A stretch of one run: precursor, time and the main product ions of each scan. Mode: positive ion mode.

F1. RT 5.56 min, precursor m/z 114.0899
#Ion m/z;norm. int.
113.0712;25
114.0896;100

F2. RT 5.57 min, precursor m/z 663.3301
#Ion m/z;norm. int.
163.1077;20
177.0304;20
189.1193;23
209.1330;26
229.1391;23
230.1108;21
249.1062;23
250.1155;23
251.1622;21
267.1711;31
317.2067;19
325.2032;29
337.1132;30
340.2467;21
351.2388;20
361.2499;26
373.2830;20
383.3344;19
394.2307;25
406.2345;26
421.1357;21
431.2451;23
461.2059;19
477.2486;21
599.5555;20
657.6130;26
661.3913;31
663.3352;100

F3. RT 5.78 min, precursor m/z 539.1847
#Ion m/z;norm. int.
97.0622;11
139.0709;6
139.1085;7
149.1218;6
187.0733;8
191.1412;7
195.0975;8
227.1593;5
227.2224;5
230.8117;5
255.2114;5
261.1085;7
276.1608;5
295.1996;5
303.2397;6
319.2311;7
331.1789;5
341.1908;7
357.1842;7
387.1212;7
387.2348;7
395.1676;7
417.1638;6
429.3028;7
505.3495;7
507.3733;6
521.6404;5
539.1872;100

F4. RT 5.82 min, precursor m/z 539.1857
#Ion m/z;norm. int.
109.0645;16
129.0854;18
135.1140;19
165.0128;17
167.0889;19
187.1223;17
192.1905;15
213.0910;16
231.1447;23
241.1576;30
245.1386;18
261.1858;15
269.1795;15
287.0854;17
295.1517;18
297.2562;15
339.2477;15
347.2502;23
367.1439;16
371.2036;21
400.1994;15
466.2957;16
519.2507;15
521.3666;20
536.3717;19
537.3350;23
537.6166;16
539.1891;100

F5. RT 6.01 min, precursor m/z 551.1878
#Ion m/z;norm. int.
105.0304;34
107.0855;18
133.0894;18
149.0615;100
161.1374;22
176.1095;16
193.0583;16
193.0874;80
223.1228;20
226.1075;17
227.1238;16
241.1178;22
245.0705;18
245.1671;17
267.1646;15
268.8077;15
275.2156;19
283.1549;15
337.0983;17
341.0664;17
341.1072;32
361.1743;28
373.2676;15
393.2626;17
507.3315;15
513.3735;27
531.3472;16
548.5051;21

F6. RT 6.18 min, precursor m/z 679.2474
#Ion m/z;norm. int.
93.0702;26
99.0263;33
121.0618;29
131.0592;24
133.0410;23
133.0869;23
135.1187;25
156.1433;23
157.0978;30
180.1466;32
223.0898;24
271.2354;23
279.1974;24
289.1847;37
310.2188;25
335.1557;24
337.1078;85
337.1915;30
365.1366;100
366.1439;23
415.2382;39
415.2706;23
450.3258;24
460.3076;30
564.0130;26
583.3303;26
619.3820;25
655.3771;32

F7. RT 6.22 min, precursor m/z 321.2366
#Ion m/z;norm. int.
91.0524;18
149.1509;30
187.0215;25
193.1248;14
216.0343;17
230.8662;16
233.0682;19
259.2005;17
275.0697;17
295.0285;15
303.2293;17
319.2325;16
321.2395;100

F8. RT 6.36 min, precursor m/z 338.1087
#Ion m/z;norm. int.
97.0663;30
107.0833;22
149.8110;6
151.0763;24
157.0855;28
166.1611;28
211.1132;21
228.2234;18
229.0063;18
275.1923;19
285.1118;19
291.2042;24
292.2068;23
338.1086;100

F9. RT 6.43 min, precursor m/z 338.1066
#Ion m/z;norm. int.
95.0869;25
133.0663;33
145.1027;20
201.1467;31
226.0923;40
249.1462;18
265.2571;23
270.1511;33
277.1383;39
285.8958;27
291.1865;23
303.1812;29
315.1385;24
320.2285;29
334.6676;26
336.2579;15
336.2834;21
338.1077;100

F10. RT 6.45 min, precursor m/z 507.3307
#Ion m/z;norm. int.
109.1000;20
135.1165;29
161.1121;27
169.0823;21
175.1319;20
179.1111;24
199.0986;19
206.0827;29
209.0638;22
257.1147;20
259.1143;20
259.1720;23
262.1461;25
267.1612;28
291.1899;22
291.2273;26
293.1404;20
293.2018;24
347.1728;33
361.2271;23
380.7379;21
395.2988;24
412.7547;24
453.2851;20
472.3535;25
492.3626;24
505.3025;27
507.3313;100

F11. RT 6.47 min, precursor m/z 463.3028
#Ion m/z;norm. int.
125.0984;15
159.0962;13
183.2149;20
186.0888;18
217.0515;17
235.0398;12
286.1653;23
289.2019;11
294.2940;12
299.1549;11
301.2148;12
307.1960;17
337.1460;15
359.0502;11
359.1219;11
377.1945;14
378.2008;18
379.0960;12
386.2954;18
406.1741;11
409.0167;13
425.1255;12
427.2346;13
444.3620;13
445.3659;11
461.2101;13
461.3255;38
463.3052;100

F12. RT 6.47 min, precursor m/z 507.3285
#Ion m/z;norm. int.
111.1199;22
119.0848;21
123.0840;20
133.0848;16
141.1668;21
171.1030;18
215.0815;18
221.1963;28
229.9234;18
241.1455;16
243.0978;21
259.2073;18
267.1645;18
301.0179;30
305.0566;18
327.2012;16
349.1609;17
361.1968;16
371.1658;18
383.1549;18
389.2562;16
406.2343;16
413.2930;16
417.2457;16
451.4638;26
455.1994;16
504.3706;18
507.3320;100

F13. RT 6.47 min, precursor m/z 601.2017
#Ion m/z;norm. int.
127.0752;14
143.0899;11
166.0995;8
178.1157;8
181.1639;9
193.0393;10
227.1207;11
227.1477;10
229.0847;9
234.0882;8
241.1765;8
246.1502;8
273.1512;9
289.1444;9
290.1646;9
315.1669;13
317.1782;9
321.1273;11
326.1465;9
361.2309;13
381.0894;18
438.1248;9
479.1630;9
523.3026;9
575.8613;8
582.4192;8
599.3505;8
601.2017;100

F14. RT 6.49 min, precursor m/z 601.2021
#Ion m/z;norm. int.
89.0566;19
133.0868;12
167.1505;16
213.0821;13
217.1596;15
233.0767;25
247.2100;12
249.1960;11
257.1620;12
283.1877;14
287.0919;15
293.0273;11
296.2097;11
319.2151;11
341.2163;12
365.1378;11
377.2749;11
381.0933;35
390.0101;12
398.2295;14
411.1855;14
433.5175;15
439.1499;11
479.3031;12
579.4258;15
598.6912;15
599.2791;12
601.1996;100

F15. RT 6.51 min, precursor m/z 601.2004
#Ion m/z;norm. int.
85.0618;9
117.0893;9
133.0861;17
135.0838;7
158.0300;8
165.0971;8
165.1304;10
193.1246;10
195.0334;9
229.1414;8
233.0806;8
260.1342;12
294.0850;9
335.2391;8
363.2465;8
381.0920;21
383.2047;8
477.2952;7
479.1667;18
480.1623;8
499.2525;9
525.2302;8
567.3089;8
580.8168;8
582.4113;8
583.4564;10
599.3460;10
601.2057;100

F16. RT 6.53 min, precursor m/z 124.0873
#Ion m/z;norm. int.
124.0401;29
124.0879;100

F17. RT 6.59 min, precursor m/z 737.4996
#Ion m/z;norm. int.
135.1070;4
183.1230;4
184.0728;5
189.0916;4
221.1367;5
223.0956;4
265.0265;4
277.1578;3
302.9415;3
329.1849;4
333.2296;4
334.2083;4
366.9149;4
377.2675;3
386.2009;6
405.2268;4
407.1775;4
424.3450;3
427.1680;4
435.2344;5
509.2656;6
559.3685;4
717.1354;4
733.5555;6
735.4040;5
735.4423;5
735.5552;8
737.5002;100

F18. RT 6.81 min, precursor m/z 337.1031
#Ion m/z;norm. int.
123.1122;19
181.1819;12
197.2503;19
206.0733;16
251.0885;19
263.0745;13
281.2534;16
291.2159;8
293.1801;15
297.1284;12
298.1866;12
313.1501;11
313.9894;19
319.2729;15
320.2415;7
333.2978;14
335.1874;18
335.2859;9
337.1054;100

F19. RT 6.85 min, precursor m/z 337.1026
#Ion m/z;norm. int.
149.0973;13
160.0871;9
192.8784;12
216.0898;9
235.0546;12
278.1764;9
279.1205;11
297.1358;10
335.1553;14
335.2001;14
335.2866;8
337.1046;100

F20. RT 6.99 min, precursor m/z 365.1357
#Ion m/z;norm. int.
177.1596;18
213.0324;17
219.1654;3
229.0537;6
237.1779;13
267.1570;10
299.1366;15
303.1940;14
316.1352;12
318.1496;10
320.1063;9
324.8124;10
327.1712;12
339.1662;7
343.1683;13
344.1761;20
350.2321;6
362.1765;11
365.1360;100

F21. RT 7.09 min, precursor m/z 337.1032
#Ion m/z;norm. int.
127.1491;16
214.2730;5
238.9608;11
242.9796;9
258.8449;13
322.2843;15
335.2177;16
337.1055;100

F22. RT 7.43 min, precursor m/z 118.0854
#Ion m/z;norm. int.
117.0657;26
118.0839;100

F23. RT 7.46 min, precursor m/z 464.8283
#Ion m/z;norm. int.
89.0586;64
133.0891;93
155.1717;57
156.1805;98
166.0890;71
177.1173;64
178.1155;98
179.1215;45
188.1043;71
204.0206;45
211.2374;57
220.0985;71
254.1451;100
315.2901;50
333.1774;60
337.1125;60
340.6980;67
343.8851;55
393.1749;74
399.2676;52
427.3574;62
446.3702;62
449.3921;60
456.3126;60
456.8255;74
459.2185;50
463.3073;62

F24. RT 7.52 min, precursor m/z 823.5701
#Ion m/z;norm. int.
135.0887;3
177.1151;3
180.9950;2
207.1017;4
233.0746;4
249.2216;2
323.1896;3
337.1019;2
373.2288;3
415.2587;2
421.7527;4
430.0959;2
526.2906;3
612.1329;2
685.5052;2
745.9786;3
760.3858;3
769.5070;3
802.6152;4
803.4673;2
803.6198;3
819.6285;11
820.5388;4
820.6242;4
820.6812;2
821.6408;3
822.0152;3
823.5778;100

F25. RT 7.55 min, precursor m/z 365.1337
#Ion m/z;norm. int.
183.0884;25
208.0172;14
247.0855;5
341.8798;13
363.1779;24
365.1357;100

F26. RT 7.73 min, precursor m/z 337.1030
#Ion m/z;norm. int.
176.1777;4
236.8808;9
300.8719;11
335.1770;40
337.1054;100

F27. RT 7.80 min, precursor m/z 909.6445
#Ion m/z;norm. int.
115.1156;3
116.1132;2
173.1540;6
231.1933;2
239.1579;2
293.2767;3
373.1095;2
448.9030;3
454.3668;3
534.3621;2
593.3538;3
638.3342;4
659.5034;3
662.4678;2
696.3461;2
772.3269;3
775.5846;2
789.3217;2
795.5332;3
816.6454;4
891.3453;3
900.7244;3
905.7178;4
906.6977;5
907.4069;3
907.6939;3
907.7576;3
909.6474;100

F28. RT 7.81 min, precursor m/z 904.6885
#Ion m/z;norm. int.
115.0512;15
115.1102;16
117.0907;13
173.1532;26
220.1076;16
253.1923;15
309.2271;30
349.2574;12
363.1826;14
365.2958;14
415.0274;11
429.2578;14
448.8017;15
454.9230;11
468.6945;16
573.2958;13
574.2468;11
602.6848;13
607.7997;14
617.3173;14
663.3549;17
737.5125;14
824.9697;19
889.6952;20
901.5606;15
901.7141;13
902.5483;14
904.6893;100

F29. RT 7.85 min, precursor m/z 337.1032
#Ion m/z;norm. int.
135.1189;10
173.1148;8
315.1387;4
315.9524;11
319.1889;10
335.2546;6
337.1071;100

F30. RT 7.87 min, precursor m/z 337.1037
#Ion m/z;norm. int.
209.1211;7
218.8829;12
282.2269;9
293.1809;5
295.0594;16
317.2097;10
337.1038;100

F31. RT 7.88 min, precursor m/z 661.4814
#Ion m/z;norm. int.
128.1503;7
175.1089;7
185.1198;14
233.1775;6
255.1572;6
265.1496;6
313.1965;6
331.7297;15
333.1567;5
349.2606;5
366.7240;7
371.2302;5
372.2362;8
391.2539;6
409.2591;10
424.7346;8
455.2877;8
474.6537;6
505.3343;9
506.3393;5
545.3599;5
581.4389;6
584.3257;8
621.4200;7
648.1011;7
658.4727;5
659.4307;6
661.4845;100

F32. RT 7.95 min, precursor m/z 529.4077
#Ion m/z;norm. int.
184.8894;9
227.1230;16
229.0780;12
240.0544;8
298.8476;7
301.1414;8
323.0062;10
358.7813;14
370.3058;8
375.1309;9
384.2304;8
446.7105;13
449.3999;15
451.9069;7
456.2184;11
472.9627;10
496.9188;8
510.4835;8
529.4070;100

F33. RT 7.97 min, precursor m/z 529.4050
#Ion m/z;norm. int.
119.0869;18
126.9112;3
175.1407;13
184.0864;15
226.1221;8
235.1342;12
235.8707;14
251.1208;14
292.1895;10
299.9404;13
316.2882;12
337.1090;9
339.0900;9
368.7177;3
425.2975;11
475.7394;12
495.8371;18
503.3552;11
511.9838;7
526.3998;8
529.4081;100

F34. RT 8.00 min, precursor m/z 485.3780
#Ion m/z;norm. int.
81.0257;11
101.1081;21
115.0918;11
115.1112;11
117.0912;17
133.9821;9
159.1413;16
173.1460;12
174.1380;14
175.1290;12
197.1167;10
229.1448;9
233.1762;19
234.1728;10
248.1945;10
249.2026;9
250.2317;10
265.0623;9
277.1547;12
287.0349;9
291.2135;10
301.2180;13
313.3203;9
369.2611;11
429.2989;11
449.8485;12
483.2926;10
485.3794;100

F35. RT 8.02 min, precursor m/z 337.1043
#Ion m/z;norm. int.
168.8647;5
195.0085;5
208.1288;5
275.1227;5
314.0467;9
316.0049;6
332.7754;5
335.1884;5
337.1031;100

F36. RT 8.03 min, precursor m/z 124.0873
#Ion m/z;norm. int.
123.1015;17
124.0860;100
124.1777;8
124.3731;5

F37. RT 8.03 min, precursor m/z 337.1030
#Ion m/z;norm. int.
83.0498;11
101.0621;13
108.0644;6
241.1329;5
276.1973;7
296.3231;9
296.8993;11
318.9537;12
334.9880;5
335.1776;8
337.1038;100

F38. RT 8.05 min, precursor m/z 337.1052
#Ion m/z;norm. int.
99.1036;8
104.9221;10
163.1480;9
176.9559;9
219.1039;6
237.0864;7
280.7967;7
291.1385;5
293.1263;5
320.1711;6
335.1865;6
335.2321;8
337.1067;100

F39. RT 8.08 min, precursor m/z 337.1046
#Ion m/z;norm. int.
83.0844;24
284.0536;5
337.1064;100

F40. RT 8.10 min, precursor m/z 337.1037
#Ion m/z;norm. int.
318.8581;10
320.9347;6
333.9577;5
335.2217;7
337.1046;100

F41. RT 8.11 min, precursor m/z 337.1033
#Ion m/z;norm. int.
162.9039;14
235.0730;8
236.9975;11
258.8736;9
293.1672;20
318.3670;13
329.8609;14
337.1043;100

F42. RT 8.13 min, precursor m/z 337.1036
#Ion m/z;norm. int.
85.1114;12
223.2265;3
318.1574;9
333.1060;7
335.1373;11
335.1862;15
335.2393;13
337.1035;100

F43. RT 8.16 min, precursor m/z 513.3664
#Ion m/z;norm. int.
81.0295;18
101.0953;35
115.1129;81
115.1366;14
117.0914;62
159.1361;17
173.1521;100
175.1325;68
175.1574;15
176.1673;14
185.1335;21
191.1688;20
231.1972;22
232.2003;25
233.1746;44
243.1719;19
249.2003;15
289.2591;14
290.2422;27
291.2153;20
295.1278;17
301.7227;18
347.2813;24
349.2124;15
371.2369;19
388.7804;14
407.2999;14
429.2862;29

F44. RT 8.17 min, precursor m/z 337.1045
#Ion m/z;norm. int.
90.9783;12
183.0853;8
210.0639;9
221.1071;10
319.2880;8
335.1591;7
335.2722;7
337.1064;100

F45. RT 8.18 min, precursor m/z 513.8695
#Ion m/z;norm. int.
81.0297;15
101.0999;14
115.0723;18
115.1114;55
115.1471;14
116.1138;18
117.0921;61
118.0955;36
173.1541;100
176.1385;13
214.1556;16
231.1921;28
231.1978;34
232.2052;33
233.1779;32
233.2199;17
234.1758;14
243.1995;18
249.2021;17
251.1834;15
289.2421;15
311.2235;14
349.2528;14
350.2621;18
369.2220;20
407.2992;17
429.2841;16
480.4020;22

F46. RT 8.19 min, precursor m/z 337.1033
#Ion m/z;norm. int.
319.1807;5
319.2697;10
323.7977;10
335.1331;13
335.1841;11
337.1035;100

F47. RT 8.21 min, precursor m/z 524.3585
#Ion m/z;norm. int.
115.1122;30
117.0934;10
173.1505;31
174.1352;11
185.1362;10
190.8950;10
191.9007;9
231.1950;23
232.1934;8
233.1716;10
243.1754;14
243.8929;9
272.9303;12
273.1541;10
311.2191;8
331.2078;10
349.1119;9
366.1104;8
371.2151;10
406.3219;12
409.9106;14
441.3690;9
488.3357;9
500.1343;10
503.3014;8
522.5549;10
522.5952;21
524.3586;100

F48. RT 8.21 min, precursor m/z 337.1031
#Ion m/z;norm. int.
223.0093;6
335.1810;9
335.2722;12
337.1041;100

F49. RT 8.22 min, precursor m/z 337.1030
#Ion m/z;norm. int.
87.0442;9
256.2659;7
331.8827;7
332.8594;4
335.2544;5
337.1033;100

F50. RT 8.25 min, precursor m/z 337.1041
#Ion m/z;norm. int.
126.0578;14
151.0859;6
184.8897;13
203.8130;3
272.8317;13
277.1811;11
318.7722;7
337.1019;100

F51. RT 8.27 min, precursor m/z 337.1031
#Ion m/z;norm. int.
221.1099;5
290.1266;8
293.1807;16
322.9492;3
335.1880;7
337.1044;100

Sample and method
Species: Homo sapiens
MS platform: maXis
Material: skin swab, upper back
Time: Week 12
Clinical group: healthy
Method: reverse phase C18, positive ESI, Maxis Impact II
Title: Lululemon clothes study
Accession: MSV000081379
